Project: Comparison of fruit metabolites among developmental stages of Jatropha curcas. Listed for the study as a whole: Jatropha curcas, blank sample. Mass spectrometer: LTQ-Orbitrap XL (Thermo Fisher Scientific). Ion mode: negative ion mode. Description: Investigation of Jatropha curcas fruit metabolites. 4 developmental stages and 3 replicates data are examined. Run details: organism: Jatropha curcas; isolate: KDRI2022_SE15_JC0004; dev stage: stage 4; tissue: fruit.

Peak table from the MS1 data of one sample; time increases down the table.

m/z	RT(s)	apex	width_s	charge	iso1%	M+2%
342.103	793	2.4e5	9	-	-	-
117.056	793	1.7e5	9	-	-	-
204.087	793	1.6e5	11	-	-	-
317.081	793	1.6e5	9	-	-	-
630.202	793	1.4e5	5	-	-	-
369.103	793	9.4e4	9	-	-	-
455.139	793	9.1e4	7	-	-	-
464.139	793	8.6e4	12	-	-	-
213.051	793	8.1e4	9	-	-	-
157.062	795	1.5e5	9	-	-	-
864.253	795	1.0e5	9	2	110	-
732.263	795	7.5e4	7	-	-	-
385.044	797	2.6e5	9	-	-	-
680.174	797	1.3e5	16	1	26	-
938.273	797	9.8e4	7	-	-	-
298.059	797	7.3e4	11	-	-	-
660.148	798	3.6e5	16	2	53	-
337.077	798	1.6e5	16	-	-	-
552.183	798	1.3e5	14	-	-	-
528.935	800	3.8e5	16	-	-	-
371.097	800	3.1e5	14	1	18	-
512.961	800	2.7e5	14	-	-	-
125.024	800	2.4e5	23	-	-	-
795.328	800	2.1e5	14	2	93	-
770.129	800	1.4e5	12	2	60	-
291.071	800	1.2e5	12	-	-	-
321.118	800	1.1e5	9	-	-	-
640.180	800	7.3e4	16	-	-	-
1049.281	802	6.5e5	19	1	49	31
159.066	804	2.2e5	9	-	-	-
413.018	804	9.3e4	18	-	-	-
872.251	804	8.9e4	9	2	75	-
536.037	805	3.9e5	16	1	18	-
246.486	805	1.2e5	16	-	-	-
232.082	805	9.6e4	12	-	-	-
242.005	805	9.4e4	14	-	-	-
335.018	805	8.1e4	14	-	-	-
217.071	807	8.4e4	11	-	-	-
145.050	807	7.8e4	5	-	-	-
499.165	809	1.8e5	9	-	-	-
205.071	809	1.4e5	11	-	-	-
405.139	809	1.4e5	12	-	-	-
359.097	809	7.6e4	18	-	-	-
182.046	811	3.1e5	7	-	-	-
279.108	811	2.9e5	9	-	-	-
206.032	811	2.3e5	9	-	-	-
628.216	811	1.7e5	7	-	-	-
377.108	811	1.4e5	9	-	-	-
175.061	811	1.1e5	12	-	-	-
337.113	811	8.5e4	19	-	-	-
162.042	811	8.2e4	7	-	-	-
457.155	812	2.2e5	9	-	-	-
478.058	812	1.2e5	14	-	-	-
1450.793	812	9.7e4	83	-	-	-
221.012	812	8.7e4	14	-	-	-
331.103	814	1.9e5	9	-	-	-
329.087	814	8.5e4	12	-	-	-
223.064	814	7.6e4	9	-	-	-
204.033	816	5.5e5	12	-	-	-
301.092	816	2.8e5	9	-	-	-
1320.650	816	1.5e5	60	-	-	-
359.109	816	8.6e4	9	-	-	-
737.202	818	4.7e5	10	1	31	-
588.066	818	3.7e5	12	1	29	54
344.098	818	2.7e5	14	-	-	-
311.134	818	1.7e5	16	-	-	-
242.066	818	1.7e5	12	-	-	-
206.045	818	1.4e5	10	-	-	-
458.093	818	9.7e4	10	-	-	-
216.087	818	8.8e4	10	-	-	-
452.059	818	8.8e4	10	-	-	-
436.085	818	8.4e4	9	-	-	-
647.200	818	8.2e4	12	-	-	-
404.074	819	2.7e5	14	1	15	32
419.118	819	2.5e5	9	1	18	-
414.103	819	2.5e5	9	1	20	-
147.066	819	1.1e5	14	-	-	-
386.119	819	9.6e4	9	-	-	-
379.033	819	7.8e4	9	-	-	-
537.144	821	5.4e5	10	1	23	-
364.124	821	2.1e5	7	-	-	-
199.075	821	7.8e4	48	-	-	-
840.247	821	7.3e4	9	-	-	-
173.045	823	1.6e5	21	-	-	-
642.195	823	1.2e5	9	-	-	-
265.970	823	1.1e5	9	-	-	-
386.075	823	1.0e5	51	-	-	-
293.087	825	4.0e5	9	-	-	-
391.123	825	3.9e5	11	1	16	-
330.082	825	1.2e5	9	-	-	-
215.056	825	9.4e4	9	-	-	-
409.043	825	9.2e4	12	-	-	-
215.032	825	9.1e4	35	-	-	-
331.066	826	6.7e5	11	1	13	-
142.051	826	1.6e5	12	-	-	-
411.097	826	9.7e4	55	-	-	-
504.995	826	9.5e4	11	-	-	-
489.000	828	4.8e5	12	-	-	-
401.108	828	4.7e5	11	1	13	-
371.097	828	3.3e5	11	1	25	-
243.996	828	2.2e5	12	-	-	-
330.119	828	1.8e5	11	-	-	-
289.056	828	1.7e5	11	-	-	-
380.155	828	1.3e5	21	-	-	-
159.066	828	1.1e5	12	-	-	-
487.165	828	1.0e5	9	-	-	-
348.129	828	9.8e4	7	-	-	-
680.175	828	8.6e4	11	-	-	-
251.994	828	7.5e4	7	-	-	-
493.118	830	3.2e5	9	-	-	-
205.035	830	1.6e5	16	-	-	-
217.071	830	1.1e5	14	-	-	-
173.082	830	9.3e4	7	-	-	-
337.069	830	8.8e4	7	-	-	-
650.200	832	1.7e5	7	-	-	-
521.060	832	8.8e4	9	-	-	-
539.123	832	8.5e4	11	-	-	-
1146.687	833	5.0e5	341	-	-	-
499.165	833	1.2e5	9	-	-	-
389.134	833	7.5e4	7	-	-	-
335.097	835	2.1e5	9	-	-	-
399.024	835	1.4e5	84	-	-	-
359.097	835	1.0e5	11	-	-	-
426.160	837	6.2e5	9	1	15	-
367.124	837	4.1e5	7	1	9	-
453.123	837	2.4e5	23	1	27	-
279.108	837	2.4e5	9	-	-	-
389.108	837	2.3e5	9	-	-	-
421.134	837	1.4e5	7	-	-	-
499.129	837	1.2e5	11	-	-	-
325.113	837	1.1e5	7	-	-	-
443.151	837	7.4e4	14	-	-	-
479.139	839	4.3e5	11	1	30	-
729.263	839	1.5e5	11	1	37	-
416.132	839	1.5e5	9	-	-	-
218.103	839	1.2e5	11	-	-	-
782.242	839	9.0e4	7	-	-	-
201.076	839	8.1e4	7	-	-	-
1321.646	840	1.5e5	53	-	-	-
1011.302	840	1.3e5	7	-	-	-
835.352	840	1.1e5	12	-	-	-
513.144	840	1.0e5	9	-	-	-
357.082	842	1.7e5	9	-	-	-
1009.285	842	8.6e4	7	-	-	-
672.242	844	2.3e5	9	1	30	-
491.139	844	2.0e5	7	-	-	-
359.111	844	1.0e5	7	-	-	-
543.102	844	1.0e5	7	-	-	-
133.014	848	6.8e5	38	-	-	-
279.027	848	4.8e5	12	-	-	-
215.056	848	4.4e5	9	-	-	-
306.046	848	3.0e5	11	-	-	-
333.045	848	2.6e5	9	-	-	-
525.063	848	2.5e5	9	-	-	-
459.113	848	2.5e5	9	1	24	-
423.113	848	1.8e5	14	-	-	-
467.013	848	1.2e5	9	-	-	-
341.084	848	7.7e4	7	-	-	-
289.056	849	6.3e5	9	1	13	-
1073.375	849	2.9e5	12	1	55	12
111.045	849	2.9e5	12	-	-	-
441.160	849	2.6e5	11	1	22	-
131.035	849	2.0e5	14	-	-	-
563.034	849	1.8e5	11	-	-	-
857.444	849	1.7e5	12	1	57	-
389.071	849	1.5e5	11	-	-	-
509.090	849	1.5e5	11	-	-	-
474.160	849	1.5e5	7	-	-	-
155.035	849	1.3e5	12	-	-	-
327.011	849	1.2e5	12	-	-	-
281.024	849	1.2e5	12	-	-	-
341.017	849	1.1e5	11	-	-	-
687.139	849	1.1e5	7	-	-	-
379.043	849	1.1e5	11	-	-	-
565.031	849	1.0e5	11	-	-	-
685.218	849	9.9e4	7	-	-	-
697.181	849	9.4e4	9	-	-	-
281.006	849	9.3e4	11	-	-	-
265.032	849	9.2e4	12	-	-	-
337.019	849	8.2e4	18	-	-	-
692.174	851	4.1e5	11	1	27	-
624.212	851	2.2e5	9	1	25	-
1343.736	851	1.3e5	12	1	74	-
483.076	851	1.2e5	11	-	-	-
243.055	851	7.4e4	9	-	-	-
204.087	851	7.4e4	9	-	-	-
413.071	853	6.5e5	9	1	15	-
444.113	853	1.3e5	9	-	-	-
471.133	853	7.8e4	5	-	-	-
455.139	855	7.7e4	7	-	-	-
481.097	856	2.7e5	19	-	-	-
244.082	856	2.6e5	10	-	-	-
301.092	856	1.7e5	7	-	-	-
650.200	856	1.5e5	9	-	-	-
401.108	856	1.4e5	9	-	-	-
513.123	856	1.3e5	11	-	-	-
467.118	856	7.6e4	9	-	-	-
388.983	858	5.5e5	9	1	17	52
411.150	858	4.5e5	9	1	15	-
339.035	858	4.1e5	7	-	-	-
